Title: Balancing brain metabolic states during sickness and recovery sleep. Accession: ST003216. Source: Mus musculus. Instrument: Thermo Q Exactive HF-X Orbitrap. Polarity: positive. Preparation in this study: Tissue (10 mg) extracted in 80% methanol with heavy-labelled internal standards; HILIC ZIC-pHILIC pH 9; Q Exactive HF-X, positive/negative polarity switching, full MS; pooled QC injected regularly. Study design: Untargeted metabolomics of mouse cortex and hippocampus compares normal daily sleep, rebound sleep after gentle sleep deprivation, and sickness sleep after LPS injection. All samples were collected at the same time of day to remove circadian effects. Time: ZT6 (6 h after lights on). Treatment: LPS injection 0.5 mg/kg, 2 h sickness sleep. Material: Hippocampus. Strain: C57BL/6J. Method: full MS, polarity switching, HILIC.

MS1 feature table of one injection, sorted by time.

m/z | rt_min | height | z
109.063 | 6.45 | 3.4e6 | -
155.069 | 6.47 | 4.6e6 | -
155.075 | 6.47 | 1.9e6 | -
150.055 | 6.47 | 2.8e5 | -
150.043 | 6.47 | 2.6e5 | -
248.149 | 6.51 | 4.9e6 | 1
104.053 | 6.51 | 1.2e6 | -
212.120 | 6.51 | 9.1e5 | -
172.116 | 6.51 | 7.5e5 | 1
100.050 | 6.51 | 5.0e5 | -
158.045 | 6.51 | 4.3e5 | -
102.055 | 6.51 | 4.0e5 | -
155.069 | 6.53 | 5.5e6 | -
109.063 | 6.53 | 5.0e6 | -
190.107 | 6.53 | 4.2e6 | 1
107.065 | 6.53 | 1.1e6 | -
157.071 | 6.53 | 9.4e5 | -
134.035 | 6.53 | 2.8e5 | -
222.125 | 6.55 | 8.9e5 | 1
156.057 | 6.55 | 8.3e5 | -
140.044 | 6.55 | 6.1e5 | -
91.040 | 6.55 | 3.5e5 | -
156.066 | 6.55 | 2.6e5 | -
109.063 | 6.57 | 4.9e6 | -
212.089 | 6.57 | 1.0e6 | -
156.068 | 6.57 | 8.2e5 | -
367.159 | 6.57 | 5.2e5 | -
127.123 | 6.57 | 4.1e5 | -
156.077 | 6.57 | 2.8e5 | -
234.049 | 6.57 | 2.6e5 | -
135.101 | 6.59 | 2.8e6 | -
156.056 | 6.59 | 8.4e5 | -
156.076 | 6.59 | 6.9e5 | -
239.106 | 6.59 | 3.0e5 | -
122.081 | 6.62 | 2.4e6 | -
256.165 | 6.62 | 2.8e5 | -
123.055 | 6.64 | 5.1e5 | -
100.039 | 6.64 | 2.7e5 | -
224.113 | 6.66 | 3.2e6 | 1
261.144 | 6.68 | 4.7e5 | -
132.102 | 6.70 | 2.4e6 | -
246.130 | 6.70 | 2.3e6 | 2
491.253 | 6.70 | 1.5e6 | 1
315.158 | 6.70 | 7.8e5 | -
125.071 | 6.72 | 3.1e6 | -
206.139 | 6.72 | 3.6e5 | -
239.139 | 6.74 | 4.9e6 | -
140.143 | 6.74 | 1.9e6 | 1
158.081 | 6.74 | 3.4e5 | -
113.034 | 6.74 | 3.3e5 | -
135.101 | 6.79 | 2.7e6 | -
245.160 | 6.79 | 6.8e5 | -
212.098 | 6.81 | 2.4e6 | -
212.120 | 6.81 | 9.4e5 | -
118.065 | 6.81 | 6.7e5 | -
190.107 | 6.83 | 3.0e6 | -
146.060 | 6.83 | 1.3e6 | 1
144.081 | 6.83 | 6.4e5 | -
227.079 | 6.83 | 5.6e5 | -
125.036 | 6.83 | 5.5e5 | -
159.092 | 6.83 | 5.5e5 | -
132.081 | 6.83 | 4.4e5 | -
130.065 | 6.83 | 2.7e5 | -
409.186 | 6.83 | 2.6e5 | -
204.123 | 6.85 | 2.0e6 | -
455.180 | 6.85 | 7.7e5 | 1
137.081 | 6.85 | 7.5e5 | -
487.177 | 6.85 | 7.2e5 | -
711.069 | 6.85 | 6.8e5 | -
715.063 | 6.85 | 6.4e5 | -
98.071 | 6.85 | 4.8e5 | -
168.069 | 6.85 | 4.3e5 | -
709.072 | 6.85 | 4.2e5 | -
717.060 | 6.85 | 3.9e5 | -
416.184 | 6.85 | 3.4e5 | -
313.983 | 6.87 | 8.8e5 | 1
282.083 | 6.87 | 3.4e5 | -
204.087 | 6.89 | 2.3e6 | 1
713.066 | 6.89 | 8.7e5 | -
186.076 | 6.89 | 8.3e5 | -
183.043 | 6.89 | 5.3e5 | -
204.053 | 6.89 | 3.8e5 | -
126.055 | 6.89 | 3.8e5 | -
245.077 | 6.91 | 9.3e5 | 1
210.061 | 6.91 | 7.1e5 | -
209.055 | 6.91 | 3.6e5 | -
222.097 | 6.92 | 6.5e5 | -
391.960 | 6.92 | 3.1e5 | -
86.060 | 6.94 | 1.5e6 | -
190.107 | 6.96 | 3.0e6 | -
148.097 | 6.96 | 1.5e6 | -
122.081 | 6.98 | 3.0e6 | -
72.081 | 7.02 | 3.4e6 | -
124.097 | 7.02 | 2.3e6 | -
118.096 | 7.02 | 2.7e5 | -
319.113 | 7.04 | 4.1e6 | 1
125.071 | 7.04 | 3.1e6 | -
212.101 | 7.04 | 1.3e6 | -
212.069 | 7.04 | 8.7e5 | -
422.176 | 7.04 | 4.8e5 | -
133.061 | 7.06 | 6.7e5 | -
144.065 | 7.06 | 5.4e5 | -
196.080 | 7.06 | 4.7e5 | -
436.192 | 7.06 | 3.2e5 | -
254.080 | 7.06 | 3.0e5 | -
442.206 | 7.06 | 3.0e5 | -
152.057 | 7.08 | 1.6e6 | -
190.107 | 7.09 | 2.8e6 | -
203.139 | 7.09 | 5.9e5 | -
174.160 | 7.09 | 4.0e5 | -
115.050 | 7.09 | 3.7e5 | -
125.082 | 7.09 | 2.8e5 | -
367.143 | 7.11 | 4.1e5 | -
113.071 | 7.11 | 3.9e5 | -
162.076 | 7.13 | 1.6e6 | -
116.070 | 7.13 | 1.5e6 | -
123.097 | 7.13 | 1.4e6 | -
84.081 | 7.13 | 7.8e5 | -
119.090 | 7.15 | 3.1e6 | 1
166.072 | 7.15 | 7.8e5 | -
151.112 | 7.19 | 3.3e5 | -
212.072 | 7.21 | 6.5e5 | -
378.132 | 7.21 | 3.4e5 | -
125.071 | 7.23 | 2.9e6 | -
135.101 | 7.23 | 2.8e6 | -
124.097 | 7.23 | 1.9e6 | -
160.097 | 7.23 | 1.5e6 | 1
83.060 | 7.23 | 8.2e5 | -
282.146 | 7.23 | 6.5e5 | -
175.058 | 7.23 | 4.0e5 | -
70.065 | 7.25 | 1.7e6 | -
114.066 | 7.26 | 1.6e6 | -
98.071 | 7.26 | 1.2e6 | -
195.088 | 7.26 | 8.5e5 | -
112.087 | 7.26 | 8.0e5 | -
156.072 | 7.26 | 5.9e5 | -
126.066 | 7.26 | 5.5e5 | -
84.056 | 7.26 | 5.2e5 | -
102.066 | 7.26 | 4.7e5 | -
137.046 | 7.26 | 4.7e5 | -
110.071 | 7.26 | 4.5e5 | -
137.081 | 7.26 | 3.8e5 | -
212.113 | 7.26 | 2.8e5 | -
119.085 | 7.28 | 4.2e5 | -
240.109 | 7.30 | 4.5e5 | -
141.999 | 7.32 | 4.6e5 | -
157.097 | 7.32 | 3.1e5 | -
83.060 | 7.34 | 6.3e5 | -
231.134 | 7.34 | 2.8e5 | -
237.147 | 7.36 | 6.4e5 | -
243.161 | 7.36 | 3.3e5 | -
222.112 | 7.36 | 2.7e5 | -
116.073 | 7.38 | 2.1e6 | -
116.060 | 7.38 | 1.9e6 | -
121.087 | 7.38 | 1.7e6 | 1
333.172 | 7.38 | 1.6e6 | 1
327.158 | 7.38 | 1.2e6 | 1
116.074 | 7.38 | 1.1e6 | -
116.075 | 7.38 | 2.9e5 | -
163.111 | 7.38 | 2.7e5 | -
116.068 | 7.40 | 2.2e6 | -
116.073 | 7.40 | 2.0e6 | -
198.089 | 7.40 | 1.5e6 | -
128.107 | 7.42 | 4.9e6 | -
231.170 | 7.42 | 2.0e6 | 1
122.087 | 7.42 | 1.4e6 | 1
122.089 | 7.42 | 6.5e5 | -
116.074 | 7.42 | 5.7e5 | -
122.092 | 7.42 | 4.6e5 | -
213.016 | 7.42 | 3.9e5 | -
116.078 | 7.42 | 3.8e5 | -
124.087 | 7.43 | 4.6e6 | -
122.074 | 7.43 | 1.2e6 | -
212.089 | 7.43 | 1.1e6 | -
122.088 | 7.43 | 5.4e5 | -
195.123 | 7.43 | 3.6e5 | -
230.042 | 7.43 | 2.6e5 | -
134.117 | 7.45 | 7.7e5 | -
190.144 | 7.45 | 5.8e5 | -
146.081 | 7.47 | 2.9e6 | 1
192.065 | 7.49 | 8.5e5 | -
135.101 | 7.53 | 2.9e6 | -
199.036 | 7.53 | 1.5e6 | -
120.065 | 7.53 | 4.8e5 | -
313.983 | 7.55 | 5.0e5 | -
391.960 | 7.55 | 3.9e5 | -
124.097 | 7.57 | 2.1e6 | -
786.163 | 7.57 | 3.7e5 | -
189.123 | 7.59 | 2.6e6 | 1
247.165 | 7.59 | 2.4e6 | 1
203.052 | 7.59 | 9.0e5 | -
160.133 | 7.60 | 3.5e6 | -
224.128 | 7.60 | 2.4e6 | -
145.099 | 7.60 | 9.2e5 | -
306.080 | 7.60 | 4.3e5 | -
176.092 | 7.60 | 3.4e5 | -
174.085 | 7.62 | 1.9e6 | -
143.081 | 7.62 | 7.6e5 | -
180.087 | 7.62 | 5.3e5 | -
162.128 | 7.64 | 2.6e6 | -
198.097 | 7.64 | 4.9e5 | -
85.028 | 7.64 | 4.5e5 | -
162.105 | 7.64 | 4.1e5 | -
247.129 | 7.64 | 3.9e5 | -
166.107 | 7.64 | 3.1e5 | -
139.112 | 7.66 | 4.7e5 | -
429.088 | 7.66 | 4.2e5 | -
133.061 | 7.66 | 2.9e5 | -
350.120 | 7.66 | 2.6e5 | -
124.087 | 7.68 | 4.4e6 | -
212.118 | 7.68 | 9.4e5 | -
161.514 | 7.68 | 2.9e5 | -
184.092 | 7.68 | 2.7e5 | -
190.082 | 7.68 | 2.7e5 | -
247.057 | 7.70 | 5.3e6 | 1
130.050 | 7.70 | 2.5e6 | 1
269.039 | 7.70 | 9.9e5 | -
103.039 | 7.70 | 9.3e5 | -
213.092 | 7.70 | 5.4e5 | -
184.108 | 7.70 | 4.3e5 | -
393.168 | 7.70 | 4.1e5 | -
182.084 | 7.70 | 4.0e5 | -
325.035 | 7.70 | 2.8e5 | -
145.086 | 7.70 | 2.7e5 | -
123.044 | 7.72 | 2.7e6 | 1
144.065 | 7.72 | 2.5e6 | 1
98.984 | 7.72 | 1.5e6 | -
149.051 | 7.72 | 1.4e6 | -
102.091 | 7.72 | 1.4e6 | -
95.049 | 7.72 | 7.2e5 | -
275.135 | 7.72 | 5.8e5 | -
403.196 | 7.72 | 5.4e5 | -
373.182 | 7.72 | 4.1e5 | -
173.021 | 7.72 | 3.9e5 | -
428.131 | 7.72 | 3.2e5 | -
140.011 | 7.72 | 2.7e5 | -
191.105 | 7.74 | 5.3e6 | -
125.051 | 7.74 | 3.6e6 | -
156.074 | 7.74 | 2.6e6 | -
121.056 | 7.74 | 2.0e6 | -
147.044 | 7.74 | 1.3e6 | -
101.069 | 7.74 | 1.2e6 | -
173.081 | 7.74 | 1.1e6 | -
93.061 | 7.74 | 8.7e5 | -
430.138 | 7.74 | 4.7e5 | -
162.714 | 7.74 | 3.3e5 | -
120.072 | 7.74 | 3.1e5 | -
219.134 | 7.74 | 2.6e5 | -
127.076 | 7.75 | 2.7e6 | -
91.054 | 7.75 | 1.7e6 | 1
119.049 | 7.75 | 1.2e6 | -
213.095 | 7.75 | 9.8e5 | -
97.056 | 7.75 | 8.2e5 | -
144.096 | 7.75 | 6.7e5 | -
438.158 | 7.75 | 6.6e5 | -
375.188 | 7.75 | 4.9e5 | -
118.065 | 7.75 | 4.3e5 | -
383.209 | 7.75 | 3.8e5 | -
395.175 | 7.75 | 3.7e5 | -
270.085 | 7.75 | 2.7e5 | -
365.161 | 7.75 | 2.6e5 | -
115.087 | 7.75 | 2.6e5 | -
98.078 | 7.77 | 1.6e6 | -
192.131 | 7.77 | 5.5e5 | -
194.112 | 7.77 | 4.4e5 | -
155.107 | 7.77 | 3.9e5 | -
121.065 | 7.77 | 3.8e5 | -
172.169 | 7.79 | 1.8e6 | 1
276.144 | 7.79 | 1.6e6 | 1
147.076 | 7.79 | 4.6e5 | -
279.118 | 7.79 | 3.8e5 | -
134.117 | 7.81 | 5.9e5 | -
172.067 | 7.83 | 4.9e6 | -
124.087 | 7.83 | 4.5e6 | -
212.098 | 7.83 | 2.9e6 | -
86.060 | 7.83 | 1.9e6 | -
166.053 | 7.83 | 1.4e6 | -
202.180 | 7.83 | 1.2e6 | -
148.097 | 7.83 | 8.0e5 | -
146.119 | 7.83 | 5.8e5 | -
104.062 | 7.83 | 3.1e5 | -
87.044 | 7.83 | 2.7e5 | -
194.117 | 7.85 | 8.8e5 | -
192.050 | 7.87 | 3.0e6 | -
313.983 | 7.87 | 4.0e5 | -
144.102 | 7.87 | 3.8e5 | -
262.128 | 7.87 | 3.7e5 | -
391.960 | 7.87 | 3.6e5 | -
205.068 | 7.90 | 9.8e5 | -
250.051 | 7.92 | 8.6e5 | -
217.154 | 7.92 | 4.3e5 | -
122.084 | 7.94 | 8.0e5 | -
246.145 | 7.96 | 4.5e5 | -
104.079 | 7.96 | 3.1e5 | -
205.068 | 7.98 | 3.0e6 | 1
282.119 | 7.98 | 2.5e6 | 1
183.086 | 7.98 | 2.4e6 | -
342.202 | 7.98 | 2.8e5 | -
165.076 | 7.98 | 2.6e5 | -
124.087 | 8.00 | 4.3e6 | -
210.061 | 8.00 | 2.3e6 | -
176.971 | 8.00 | 2.3e6 | -
90.091 | 8.00 | 8.6e5 | -
129.055 | 8.00 | 5.6e5 | -
200.113 | 8.00 | 5.2e5 | -
128.107 | 8.02 | 4.5e6 | -
248.113 | 8.02 | 6.8e5 | -
272.134 | 8.02 | 3.2e5 | -
350.101 | 8.04 | 5.2e5 | -
150.077 | 8.04 | 3.1e5 | -
277.089 | 8.04 | 2.7e5 | -
180.087 | 8.06 | 8.7e5 | -
220.190 | 8.06 | 4.9e5 | -
256.081 | 8.07 | 6.1e5 | -
197.044 | 8.07 | 3.8e5 | -
130.159 | 8.09 | 2.6e6 | 1
413.176 | 8.09 | 2.1e6 | 1
348.069 | 8.09 | 1.4e6 | 1
543.182 | 8.09 | 7.9e5 | 1
83.060 | 8.09 | 7.0e5 | -
146.980 | 8.09 | 6.6e5 | -
641.200 | 8.09 | 6.0e5 | 1
395.166 | 8.09 | 3.0e5 | -
125.071 | 8.11 | 2.3e6 | -
144.982 | 8.11 | 1.8e6 | -
322.106 | 8.11 | 1.6e6 | 1
314.084 | 8.11 | 8.5e5 | -
121.028 | 8.11 | 7.6e5 | -
112.076 | 8.11 | 3.5e5 | -
214.071 | 8.11 | 2.6e5 | -
423.182 | 8.13 | 9.5e5 | -
132.065 | 8.13 | 3.8e5 | -
349.117 | 8.15 | 3.8e6 | -
176.128 | 8.15 | 3.1e5 | -
212.099 | 8.17 | 2.1e6 | -
176.092 | 8.21 | 9.0e5 | -
148.060 | 8.21 | 4.7e5 | -
350.121 | 8.21 | 4.4e5 | -
234.077 | 8.23 | 3.5e6 | 1
192.050 | 8.24 | 5.5e6 | 1
385.128 | 8.24 | 2.3e6 | 1
254.948 | 8.24 | 3.2e5 | -
176.971 | 8.26 | 2.8e6 | -
174.040 | 8.26 | 1.4e6 | -
111.044 | 8.26 | 3.8e5 | -
365.105 | 8.26 | 2.9e5 | -
170.092 | 8.28 | 3.7e6 | -
102.055 | 8.28 | 3.6e6 | -
210.061 | 8.28 | 3.5e6 | -
308.091 | 8.28 | 3.3e6 | -
132.102 | 8.28 | 2.9e6 | -
263.073 | 8.28 | 2.8e6 | 1
364.117 | 8.28 | 1.1e6 | -
290.134 | 8.28 | 1.0e6 | -
199.021 | 8.28 | 8.8e5 | -
187.060 | 8.28 | 7.6e5 | -
90.055 | 8.28 | 7.0e5 | -
97.028 | 8.28 | 6.9e5 | -
198.953 | 8.28 | 6.8e5 | -
223.081 | 8.28 | 6.3e5 | -
169.049 | 8.28 | 5.6e5 | -
263.002 | 8.28 | 5.0e5 | -
376.016 | 8.28 | 3.6e5 | -
380.972 | 8.28 | 3.4e5 | -
146.045 | 8.28 | 2.9e5 | -
340.979 | 8.28 | 2.6e5 | -
212.089 | 8.30 | 1.4e6 | -
193.998 | 8.30 | 1.0e6 | -
298.039 | 8.30 | 8.5e5 | -
255.016 | 8.30 | 3.2e5 | -
240.108 | 8.30 | 3.2e5 | -
212.070 | 8.32 | 1.1e6 | -
120.062 | 8.32 | 5.1e5 | -
120.075 | 8.32 | 4.3e5 | -
276.998 | 8.32 | 3.4e5 | -
265.085 | 8.34 | 2.5e6 | 1
194.066 | 8.34 | 1.9e6 | 1
296.097 | 8.34 | 1.2e6 | -
361.057 | 8.34 | 5.8e5 | -
574.094 | 8.34 | 5.6e5 | -
383.039 | 8.34 | 4.1e5 | -
168.077 | 8.34 | 4.0e5 | -
302.995 | 8.34 | 3.7e5 | -
233.149 | 8.34 | 3.2e5 | -
622.787 | 8.34 | 3.2e5 | 2
205.071 | 8.34 | 2.8e5 | -
212.102 | 8.36 | 1.9e6 | -
360.149 | 8.36 | 8.7e5 | -
84.044 | 8.36 | 6.6e5 | -
480.115 | 8.36 | 5.1e5 | -
125.079 | 8.36 | 4.9e5 | -
301.108 | 8.36 | 3.2e5 | -
304.083 | 8.36 | 3.1e5 | -
104.073 | 8.36 | 3.1e5 | -
85.028 | 8.36 | 3.0e5 | -
124.073 | 8.38 | 2.1e6 | -
95.013 | 8.38 | 1.0e6 | -
141.018 | 8.38 | 7.4e5 | -
129.018 | 8.38 | 5.0e5 | -
282.099 | 8.38 | 5.0e5 | -
